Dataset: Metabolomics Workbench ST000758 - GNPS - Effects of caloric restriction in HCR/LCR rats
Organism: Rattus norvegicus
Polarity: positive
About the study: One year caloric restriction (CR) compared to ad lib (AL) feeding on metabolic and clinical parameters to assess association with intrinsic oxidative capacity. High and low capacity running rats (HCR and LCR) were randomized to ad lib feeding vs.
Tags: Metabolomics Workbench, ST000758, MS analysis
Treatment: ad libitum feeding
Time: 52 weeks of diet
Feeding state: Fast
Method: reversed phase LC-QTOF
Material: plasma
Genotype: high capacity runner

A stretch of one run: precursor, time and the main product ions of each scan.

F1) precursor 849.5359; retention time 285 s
163.1129   29; 184.0729   229; 185.0762   25; 219.1747   189; 228.1947   31; 410.1645   27; 466.2366   67; 534.1861   106; 590.2461   60; 596.3322   28; 622.3087   54; 646.3167   70; 814.4988   67; 831.5735   999

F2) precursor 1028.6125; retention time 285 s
335.1774   11; 391.2844   22; 509.1861   43; 565.2477   82; 621.3104   999; 638.3372   366; 1028.6125   113

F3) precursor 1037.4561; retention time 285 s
399.2469   118; 399.2658   60; 400.2512   34; 400.2609   89; 416.2304   40; 417.1583   242; 417.1865   37; 453.1151   42; 509.1840   138; 565.2372   144; 565.2653   153; 621.3078   999; 639.3343   118; 1037.4667   587

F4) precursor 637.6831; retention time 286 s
215.1431   19; 223.0521   60; 271.2062   51; 279.1150   69; 335.1775   85; 397.0593   23; 433.1534   16; 453.1235   116; 509.1855   370; 565.2479   285; 619.3224   11; 621.3102   999

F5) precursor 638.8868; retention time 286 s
215.1432   53; 223.0524   167; 271.2063   127; 279.1151   175; 335.1778   192; 397.0605   61; 453.1237   276; 454.1279   68; 509.1855   779; 510.1896   264; 565.2475   545; 566.2518   253; 621.3083   999; 622.3132   836

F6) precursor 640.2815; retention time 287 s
223.0523   34; 279.1150   33; 280.1184   39; 336.1812   49; 337.1841   40; 454.1269   61; 455.1297   72; 509.1863   34; 510.1899   184; 511.1926   282; 566.2523   93; 567.2551   300; 622.3146   98; 623.3154   999

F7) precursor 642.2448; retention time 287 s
280.1185   14; 337.1827   15; 369.3495   13; 455.1279   20; 456.1322   23; 457.1341   19; 511.1923   53; 512.1934   87; 513.1971   108; 568.2556   54; 569.2605   109; 623.3164   17; 624.3218   77; 625.3223   999

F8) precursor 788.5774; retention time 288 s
184.0731   206; 621.3094   13; 770.5674   999; 788.5778   558

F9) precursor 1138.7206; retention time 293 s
509.1818   24; 565.2454   51; 619.3064   10; 621.3080   999; 638.3358   531; 1121.7090   11; 1138.7214   229

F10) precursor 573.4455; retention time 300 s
147.1167   114; 165.1539   53; 173.1315   59; 187.0716   51; 213.1638   65; 367.3359   63; 368.3367   145; 369.3530   999; 370.3516   91; 384.3162   108; 385.3446   195; 386.3593   120; 467.3837   51; 556.4526   123

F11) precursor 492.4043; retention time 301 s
60.0825   17; 88.1146   14; 102.1289   999; 175.0130   18; 230.2464   20; 251.0373   16; 251.0508   42; 307.1088   97; 307.1310   23; 363.1700   198; 419.2327   220; 475.3006   300; 492.3991   427

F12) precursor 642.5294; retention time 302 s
105.0708   121; 227.1282   52; 313.2733   61; 351.2550   43; 385.2962   78; 411.3459   47; 467.3744   60; 505.3525   86; 507.4044   96; 519.3358   33; 589.4833   160; 607.4809   51; 625.4100   999; 642.5276   193

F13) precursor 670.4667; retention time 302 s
301.1312   84; 367.3401   243; 369.3547   921; 385.2940   95; 467.3690   104; 501.3477   135; 519.3480   96; 519.3749   287; 635.4530   548; 635.5244   152; 635.5652   91; 653.4457   999; 653.4866   571; 670.4710   639

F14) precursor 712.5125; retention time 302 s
88.1140   60; 184.0716   7; 293.2129   39; 322.3073   9; 369.3511   19; 615.4924   50; 677.5530   39; 712.5146   999

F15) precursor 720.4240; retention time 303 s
100.1132   191; 149.0233   254; 184.0731   96; 205.0818   25; 313.1472   406; 313.1616   62; 369.3508   271; 391.2885   350; 667.5244   411; 702.5195   94; 703.5729   47; 720.4171   999

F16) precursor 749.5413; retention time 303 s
280.1676   31; 310.1530   24; 367.3372   26; 369.3398   101; 369.3609   18; 381.1920   18; 383.3279   387; 384.3389   36; 689.4117   36; 691.4440   72; 714.5108   92; 731.5165   180; 732.5314   50; 749.5374   999

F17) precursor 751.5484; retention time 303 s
161.1276   45; 163.0730   52; 368.3374   39; 369.3558   68; 369.3748   39; 383.3270   411; 383.3445   197; 384.3290   140; 385.3558   40; 413.2751   72; 715.5430   41; 716.5230   68; 733.5498   138; 751.5558   999

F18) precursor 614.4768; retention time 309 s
135.1171   14; 147.1169   23; 161.1335   17; 219.2109   14; 229.1049   13; 233.2230   15; 257.2249   13; 259.2445   16; 287.2715   14; 369.3515   999; 415.2622   14; 555.4007   24; 579.4385   115; 614.4777   199

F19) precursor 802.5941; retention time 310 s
184.0738   200; 782.0675   15; 784.5813   999; 802.5914   400

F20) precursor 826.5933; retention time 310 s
184.0737   173; 643.5129   18; 767.5112   43; 808.5842   999; 826.5911   746

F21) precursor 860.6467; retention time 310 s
184.0729   149; 219.1744   12; 677.4967   31; 677.5261   12; 741.5363   13; 784.5847   999; 802.5925   829; 825.5612   15; 842.5762   39; 842.6301   26; 843.5460   27; 860.6416   392

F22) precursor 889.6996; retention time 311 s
146.0612   34; 184.0714   108; 486.2260   19; 605.4182   31; 784.5314   18; 784.5828   999; 784.8556   18; 802.5939   817; 813.5961   24; 829.5061   61; 830.4959   97; 836.5818   24; 872.5704   25; 889.7106   81

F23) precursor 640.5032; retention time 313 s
161.1308   30; 243.2110   23; 250.1797   22; 293.2115   143; 313.2751   154; 367.2488   136; 369.3524   999; 511.1931   40; 567.2512   52; 587.4464   24; 605.4772   790; 623.3175   346; 623.4813   80; 640.4979   390

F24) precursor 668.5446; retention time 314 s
227.1280   119; 277.2155   71; 282.1253   56; 339.2888   230; 351.2523   106; 369.3542   168; 437.3561   58; 493.3861   321; 533.4158   578; 615.4960   681; 633.5077   431; 650.5308   74; 651.3836   192; 668.5400   999

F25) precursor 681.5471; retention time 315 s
59.0633   999; 313.1643   274; 369.3525   703; 381.3273   479; 383.3263   413; 509.1646   340; 565.2402   440; 608.3976   234; 621.3079   998; 621.4760   225; 639.3036   425; 663.4727   255; 664.4486   400; 664.4811   533

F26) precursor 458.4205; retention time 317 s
98.0985   11; 114.0910   7; 156.1380   43; 174.1477   126; 325.3076   137; 398.2963   8; 423.3806   7; 440.4066   17; 441.3242   7; 458.4181   999

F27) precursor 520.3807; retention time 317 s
108.0514   80; 147.1133   69; 152.0383   215; 161.1311   53; 175.1462   48; 203.1816   60; 257.2171   58; 351.2922   95; 368.3410   92; 369.2965   150; 369.3534   999; 502.3493   54; 503.3842   67; 520.3807   305

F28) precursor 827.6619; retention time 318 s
184.0733   189; 185.0757   28; 809.5869   999

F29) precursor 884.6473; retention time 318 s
184.0736   101; 369.3426   13; 808.5797   999; 808.9371   14; 822.5265   21; 826.5958   701; 831.6028   59; 866.5901   40; 866.6404   29; 866.6795   29; 867.5942   39; 884.6384   414

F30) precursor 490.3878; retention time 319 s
83.0821   13; 83.0911   40; 100.1134   822; 223.1251   131; 323.3409   105; 371.2388   56; 473.1274   95; 473.3047   95; 490.3871   999

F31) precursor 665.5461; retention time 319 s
88.1143   183; 161.1351   82; 297.1821   728; 369.3499   999; 370.3637   625; 592.2875   474; 647.4580   826; 648.3202   496

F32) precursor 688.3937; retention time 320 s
147.1148   86; 163.1134   546; 179.1072   189; 193.1923   87; 219.1745   794; 219.1901   136; 369.3519   800; 585.1777   368; 586.1812   501; 586.2100   133; 632.3334   999; 653.4602   501; 671.4538   548; 688.3940   555

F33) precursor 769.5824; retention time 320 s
365.1918   81; 367.3347   67; 368.3346   157; 369.3537   337; 370.3546   379; 383.3292   297; 384.3384   334; 698.5168   85; 716.5496   70; 734.5251   97; 734.5475   138; 751.5543   88; 752.5435   246; 769.5767   999

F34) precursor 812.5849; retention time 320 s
184.0740   216; 367.3405   12; 369.3499   18; 369.3648   10; 723.5347   9; 794.5770   840; 795.5605   13; 812.5875   999

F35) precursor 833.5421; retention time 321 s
179.1074   40; 217.1595   20; 219.1739   158; 235.1692   36; 346.1769   24; 552.3422   67; 564.3414   54; 704.3837   26; 770.5079   62; 774.5348   25; 788.5115   110; 798.5045   59; 799.5080   21; 833.5519   999

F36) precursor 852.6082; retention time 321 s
184.0736   192; 575.5031   24; 821.4915   12; 834.5978   999; 852.6089   901

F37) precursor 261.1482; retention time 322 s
54.9904   81; 83.0007   150; 98.9760   999; 99.9781   305; 141.0427   552; 149.1386   134; 158.9984   259; 160.0001   277; 160.0382   156; 175.1027   72; 178.0452   146; 201.0245   155; 201.0625   291; 201.0986   155

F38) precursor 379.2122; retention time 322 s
57.0711   50; 81.0731   59; 101.0588   110; 149.0248   340; 172.9467   58; 214.9549   999; 232.9621   372; 256.9655   70; 258.9504   70; 258.9580   158; 258.9655   246; 275.0106   127; 275.0217   109; 276.9883   109

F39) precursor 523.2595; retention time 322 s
107.0486   59; 117.0680   12; 121.0662   17; 129.0718   12; 131.0856   54; 133.0634   18; 144.0568   20; 147.0836   14; 159.0209   57; 159.0807   322; 215.0827   60; 253.1212   14; 253.1335   21; 523.2609   999

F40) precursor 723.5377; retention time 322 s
102.1301   15; 146.9797   8; 383.3308   6; 384.3318   8; 500.4669   7; 540.4734   135; 581.1026   42; 581.1230   7; 621.3440   13; 622.3549   8; 664.4694   176; 664.5034   19; 721.2066   6; 723.5379   999

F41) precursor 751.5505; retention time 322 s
347.2079   28; 367.3393   52; 369.3518   214; 370.3547   51; 383.3333   459; 384.3379   152; 413.2727   25; 691.4745   63; 697.5240   32; 716.5226   32; 733.5150   49; 733.5375   65; 734.5468   41; 751.5546   999

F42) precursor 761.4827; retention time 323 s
163.1126   80; 184.0760   31; 219.1739   580; 219.1961   36; 369.3443   32; 520.2053   118; 526.2969   28; 631.3277   34; 632.3280   302; 688.3896   393; 743.5979   41; 744.4198   25; 744.4514   327; 761.4885   999

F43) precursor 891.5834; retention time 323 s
219.1742   213; 346.1755   48; 362.1755   44; 363.1730   31; 524.2833   26; 551.4105   29; 552.4218   26; 564.3375   82; 564.3569   31; 581.3418   40; 743.4334   47; 782.5239   83; 799.5162   326; 891.5824   999

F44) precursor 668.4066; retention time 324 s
159.0807   119; 175.0164   45; 215.1425   99; 231.0766   70; 253.1237   87; 309.1911   64; 369.3511   54; 493.3927   173; 533.4135   85; 539.2517   169; 595.3168   659; 633.4951   110; 651.3807   999; 668.4057   211

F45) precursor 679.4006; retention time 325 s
59.0629   60; 340.3587   126; 369.3534   5; 370.3521   9; 619.4069   8; 621.3448   48; 662.4432   6; 677.2538   18; 677.2946   6; 679.3920   999

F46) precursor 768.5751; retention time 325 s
287.2749   23; 347.1852   51; 353.1978   29; 365.1981   101; 367.3374   138; 369.3511   891; 383.2055   41; 383.3319   364; 697.5179   32; 715.5246   68; 733.5358   188; 750.5519   40; 751.5433   125; 768.5790   999

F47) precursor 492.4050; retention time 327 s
102.0942   27; 102.1281   999; 251.0470   151; 289.1742   34; 307.1089   146; 320.2479   36; 363.1717   535; 366.3597   51; 419.2368   272; 431.3488   55; 447.3464   28; 447.3640   68; 475.2985   577; 492.4027   657

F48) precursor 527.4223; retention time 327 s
135.1147   44; 147.1165   44; 159.0743   145; 161.1320   96; 163.1478   35; 201.1666   44; 215.1749   36; 243.2152   46; 245.2280   31; 259.2414   35; 273.2580   33; 369.3505   999; 469.3655   43; 527.4296   202

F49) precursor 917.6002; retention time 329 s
217.1578   42; 219.1746   260; 469.3605   48; 470.3597   61; 471.3758   49; 524.2785   181; 575.2606   63; 630.3204   47; 631.3353   100; 687.3848   99; 770.5110   45; 770.5264   45; 826.4913   56; 917.5995   999

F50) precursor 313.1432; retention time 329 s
91.0557   999; 149.0247   889; 205.0860   323; 296.2165   82; 296.2359   204

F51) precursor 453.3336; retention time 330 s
59.0608   9; 88.1135   23; 102.1300   19; 187.0373   196; 240.1480   15; 435.3806   173; 453.3338   999

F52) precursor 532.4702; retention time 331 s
102.1276   609; 133.0855   223; 143.0154   106; 329.2077   161; 367.3305   324; 369.3621   124; 371.2442   217; 403.2347   129; 413.2777   147; 413.2956   190; 435.3596   168; 515.4064   376; 515.4276   256; 532.4663   999

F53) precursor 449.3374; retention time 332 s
57.0714   18; 59.0635   596; 72.0936   9; 85.1035   12; 142.1676   16; 149.0234   35; 150.0278   19; 151.0788   7; 165.0923   17; 269.1829   13; 291.1881   23; 431.3849   36; 432.3589   140; 449.3428   999

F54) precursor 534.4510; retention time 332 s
88.0799   40; 88.1136   999; 143.1223   67; 165.0741   54; 363.1753   112; 365.3047   43; 367.3280   43; 397.0464   123; 431.3567   35; 437.3424   35; 439.1225   82; 454.3639   36; 517.3566   51; 534.4556   759

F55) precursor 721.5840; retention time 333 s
124.9998   7; 184.0734   266; 185.0808   13; 369.3574   11; 370.3526   15; 703.4553   9; 704.5135   30; 721.5793   999

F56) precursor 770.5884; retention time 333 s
349.1948   100; 367.2117   97; 367.3358   761; 369.3517   999; 370.3535   110; 371.3586   73; 383.3345   97; 385.3437   131; 717.5374   150; 735.5447   260; 735.5750   200; 753.5590   260; 753.5825   63; 770.5897   849

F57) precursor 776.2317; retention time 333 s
223.0645   53; 266.9996   42; 281.0513   126; 297.0827   52; 341.0172   117; 355.0703   379; 359.0275   31; 371.1017   372; 429.0882   206; 445.1192   230; 503.1074   122; 519.1374   45; 741.1914   170; 776.2325   999

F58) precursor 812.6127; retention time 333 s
184.0737   135; 369.3521   30; 373.2130   21; 383.3266   20; 429.3760   13; 615.5042   11; 752.5568   10; 754.5204   14; 754.5494   11; 777.5568   13; 780.5441   29; 780.5709   32; 794.6034   604; 812.6080   999

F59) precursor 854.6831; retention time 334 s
149.0245   94; 167.0343   40; 184.0724   188; 279.1611   61; 369.3561   22; 391.2848   620; 408.3102   41; 429.3728   151; 447.3462   248; 464.3634   34; 795.5492   22; 836.6144   999; 836.6846   26; 854.6902   62

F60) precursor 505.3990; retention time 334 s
59.0629   395; 74.0996   14; 144.1034   7; 470.3775   102; 505.4048   999

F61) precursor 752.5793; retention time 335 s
146.9803   59; 184.0741   61; 367.3333   175; 369.3420   65; 383.3299   999; 384.3351   91; 547.4725   136; 569.4541   420; 681.5160   80; 693.4454   542; 699.5286   182; 717.5359   291; 734.5468   69; 735.5571   195

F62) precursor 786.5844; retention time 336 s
184.0712   44; 367.3329   158; 369.3506   703; 371.3643   36; 383.2059   76; 385.3430   30; 401.2127   32; 733.5338   46; 751.5527   67; 768.5598   32; 768.5860   76; 769.5472   29; 769.5693   31; 786.5881   999

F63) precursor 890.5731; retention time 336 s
327.2877   53; 613.5170   999; 789.5237   10; 873.5455   189; 890.5706   255

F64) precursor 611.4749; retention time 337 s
59.0642   158; 356.0740   116; 369.3478   212; 369.3689   15; 370.3527   34; 439.2071   102; 473.3481   33; 496.2593   34; 551.3321   106; 568.4374   37; 576.4600   49; 593.4413   19; 593.4713   50; 611.4816   999

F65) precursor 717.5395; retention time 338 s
86.0963   27; 184.0732   166; 185.0762   103; 186.0752   34; 369.3428   69; 382.1147   49; 383.3307   999; 384.3228   33; 384.3581   25; 395.1885   25; 699.5106   33; 699.5406   67; 699.5722   22; 717.5291   251

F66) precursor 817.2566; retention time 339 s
179.1060   228; 184.0715   351; 219.1742   987; 369.3479   174; 414.1770   91; 564.3453   154; 730.5350   999; 744.4471   136; 757.3760   109; 798.5991   192; 799.6017   834; 800.5013   232; 800.5529   192; 817.2604   950

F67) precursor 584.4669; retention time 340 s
219.1750   221; 287.2741   76; 327.0740   81; 367.3360   803; 369.3531   999; 371.2312   72; 383.1308   147; 383.3345   545; 384.3361   88; 439.2169   141; 549.4640   158; 567.4232   220; 567.4581   223; 584.4586   473

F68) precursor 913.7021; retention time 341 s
184.0726   115; 794.5900   14; 808.5836   796; 826.5933   999; 896.6380   16; 913.6962   126

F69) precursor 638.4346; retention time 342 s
88.1139   138; 205.0475   27; 223.0564   26; 271.2115   18; 279.1192   43; 335.1817   50; 369.3544   29; 453.1226   72; 509.1890   262; 565.2496   146; 585.4890   39; 603.4999   29; 621.3112   999; 638.4322   712

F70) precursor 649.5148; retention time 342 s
183.1189   53; 338.2814   54; 351.2487   92; 352.2479   55; 352.2664   55; 369.3597   38; 370.3559   113; 520.1999   67; 562.4172   209; 576.2668   70; 614.4870   999; 631.5016   74; 632.3442   49; 632.4949   541

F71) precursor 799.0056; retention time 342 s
149.0242   241; 167.0346   75; 184.0728   65; 261.1455   50; 279.1640   61; 391.2854   999; 392.2889   34; 408.3076   58; 605.4802   122; 763.5846   69; 780.5457   42; 780.5838   167; 781.5331   42; 781.6061   42

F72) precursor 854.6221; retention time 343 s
71.0630   15; 184.0738   306; 219.1730   17; 391.2849   50; 447.3468   38; 577.5168   286; 794.4943   29; 801.5499   107; 808.5755   17; 822.5668   14; 836.6129   999; 837.5526   34; 851.8349   19

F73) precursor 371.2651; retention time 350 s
59.0627   31; 118.9216   35; 129.0522   22; 136.9308   22; 162.9469   194; 180.9572   47; 184.0729   28; 222.0189   24; 240.0312   30; 264.2695   128; 268.2638   25; 354.3755   227; 362.2596   285; 371.2654   999

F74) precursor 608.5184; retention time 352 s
147.1182   45; 261.2221   197; 313.2733   236; 335.2588   238; 369.3532   115; 370.3654   112; 383.3274   91; 573.4584   54; 573.4811   365; 573.5056   113; 590.4830   73; 590.4993   62; 591.4985   999; 608.5206   336

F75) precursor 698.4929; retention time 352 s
119.0869   179; 135.0832   38; 267.2698   160; 337.2725   60; 395.3157   70; 413.3288   405; 529.3834   277; 547.4016   750; 663.4681   46; 663.4993   39; 663.5248   54; 681.4704   999; 696.2936   59; 698.5027   578

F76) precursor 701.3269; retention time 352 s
89.1206   72; 104.1154   156; 184.0768   785; 369.3493   514; 370.3504   147; 383.3315   599; 384.3285   75; 384.3367   508; 549.3969   358; 666.5110   99; 666.5438   296; 683.5416   999; 684.4457   200; 684.4955   100

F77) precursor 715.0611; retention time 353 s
184.0760   468; 185.0713   61; 219.1792   34; 367.3282   44; 542.4851   192; 543.5053   135; 603.3271   57; 666.4843   380; 667.4772   435; 685.5372   45; 703.5792   999; 703.6196   31; 704.5721   797; 715.0643   973

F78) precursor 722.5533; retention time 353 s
184.0727   14; 462.7960   19; 502.4998   82; 503.5197   9; 520.5059   77; 652.4420   7; 682.4243   7; 682.4482   12; 693.0075   49; 693.5227   12; 705.4897   13; 720.2030   7; 720.2338   10; 722.5493   999

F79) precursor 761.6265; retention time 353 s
184.0736   201; 685.5737   14; 701.2942   15; 703.5726   999; 743.5583   14

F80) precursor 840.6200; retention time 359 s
184.0739   182; 369.3565   13; 745.5576   13; 782.5707   999; 822.6067   304

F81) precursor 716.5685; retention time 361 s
184.0732   999; 264.2688   146; 355.0703   42; 367.3355   61; 369.3499   365; 383.3303   164; 384.3347   114; 518.4921   167; 536.5041   217; 663.5773   42; 681.5096   58; 698.5555   621; 699.5187   81; 699.5467   43

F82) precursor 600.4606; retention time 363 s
135.1168   38; 147.1169   30; 161.1329   25; 243.2092   16; 273.2561   19; 367.3314   16; 369.3519   999; 370.3572   41; 371.3618   22; 383.3658   24; 565.5085   17; 582.4648   26; 583.4416   45; 600.4677   258

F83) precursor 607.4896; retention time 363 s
179.0739   39; 179.1416   46; 239.0902   129; 277.2174   185; 313.2732   147; 351.2539   86; 369.3492   102; 370.3568   55; 547.4141   275; 565.4359   37; 589.3879   51; 589.4819   999; 605.5132   48; 607.4910   480

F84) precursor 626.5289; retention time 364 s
147.1194   44; 175.1495   56; 243.2117   87; 261.2212   84; 281.0500   60; 313.2724   232; 335.2566   89; 369.3512   999; 370.3604   57; 566.4179   67; 573.4867   437; 591.4917   982; 609.4854   212; 626.5327   159

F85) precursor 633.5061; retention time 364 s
265.1109   67; 277.2155   115; 339.2852   94; 351.2677   54; 368.3397   76; 369.3516   231; 370.3557   333; 573.4555   44; 592.4033   117; 601.3477   37; 615.4948   999; 616.1853   45; 616.4832   83; 633.5012   822

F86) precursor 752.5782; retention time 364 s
331.1939   41; 349.2025   22; 367.3373   366; 369.3512   485; 370.3579   31; 383.3315   598; 384.3346   47; 385.3423   40; 569.5055   22; 693.5024   85; 699.5389   169; 717.5477   207; 735.5530   181; 752.5760   999

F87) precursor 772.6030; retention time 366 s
184.0732   149; 185.0766   37; 315.1920   40; 333.2073   72; 351.2182   86; 367.3350   98; 369.2279   39; 369.3521   999; 370.3556   60; 371.3606   37; 701.5526   90; 719.5583   333; 737.5667   119; 755.5667   48

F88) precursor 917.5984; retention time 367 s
217.1577   30; 219.1741   161; 362.1747   30; 525.2823   34; 564.3423   88; 580.3448   23; 581.3386   28; 687.3934   29; 742.4399   33; 743.4478   72; 782.5151   37; 798.5142   24; 799.5107   385; 917.6001   999

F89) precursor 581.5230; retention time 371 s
57.0726   18; 165.1287   24; 211.1359   19; 231.1761   22; 249.1898   19; 277.1784   25; 369.3531   44; 463.4153   145; 519.4744   589; 529.4568   67; 529.4822   18; 547.4721   281; 564.5003   999; 581.5239   145

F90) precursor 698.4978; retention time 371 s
119.0858   175; 413.3271   27; 547.3983   41; 561.3680   16; 681.4700   999; 698.4965   493

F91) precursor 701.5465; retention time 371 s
119.0870   38; 184.0758   48; 264.2706   218; 265.2681   204; 370.3546   102; 383.3327   641; 503.5082   50; 520.5063   89; 521.5136   262; 539.5214   113; 683.5652   999; 684.4835   218; 684.5071   75; 701.5563   871
